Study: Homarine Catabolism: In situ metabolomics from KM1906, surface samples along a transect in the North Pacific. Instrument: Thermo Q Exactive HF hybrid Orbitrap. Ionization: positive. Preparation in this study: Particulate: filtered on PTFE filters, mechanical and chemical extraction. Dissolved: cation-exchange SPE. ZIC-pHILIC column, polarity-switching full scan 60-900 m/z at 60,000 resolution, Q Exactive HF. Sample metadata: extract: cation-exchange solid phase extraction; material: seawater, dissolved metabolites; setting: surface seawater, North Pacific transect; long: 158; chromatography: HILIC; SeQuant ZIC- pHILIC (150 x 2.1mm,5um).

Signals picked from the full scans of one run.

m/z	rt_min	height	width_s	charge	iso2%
89.080	1.63	5.9e4	155	-	-
335.979	1.63	5.1e4	23	-	-
261.121	1.63	5.0e4	18	-	-
202.144	1.63	4.2e4	8	-	-
183.078	1.63	3.8e4	8	-	-
109.065	1.63	3.6e4	29	-	-
318.028	1.63	3.5e4	86	-	-
111.045	1.63	2.0e4	9	-	-
314.233	1.63	2.0e4	13	-	-
382.130	1.63	2.0e4	11	-	-
258.054	1.65	2.1e4	7	-	-
160.023	1.65	2.1e4	14	-	-
227.201	1.65	2.0e4	9	-	-
354.994	1.65	1.9e4	92	-	-
193.095	1.65	1.7e4	46	-	-
98.061	1.65	1.5e4	37	-	-
188.128	1.66	3.6e4	8	-	-
230.140	1.68	7.4e4	48	-	-
173.081	1.68	6.6e4	7	-	-
250.051	1.68	6.0e4	10	-	-
181.123	1.68	5.9e4	16	-	-
262.165	1.68	5.4e4	7	-	-
153.091	1.68	5.1e4	22	-	-
192.139	1.68	4.6e4	9	-	-
171.102	1.68	4.4e4	9	-	-
169.086	1.68	4.2e4	13	-	-
111.081	1.68	4.1e4	10	-	-
123.081	1.68	3.7e4	31	-	-
252.217	1.68	3.5e4	7	-	-
225.149	1.68	2.9e4	16	-	-
239.107	1.68	2.6e4	8	-	-
177.149	1.68	2.2e4	4	-	-
155.070	1.68	2.2e4	7	-	-
159.158	1.68	1.8e4	12	-	-
272.186	1.70	6.3e4	7	-	-
98.985	1.70	5.0e4	67	-	-
101.097	1.70	4.4e4	7	-	-
91.042	1.70	3.9e4	30	-	-
183.138	1.70	2.9e4	15	-	-
423.223	1.70	2.6e4	8	-	-
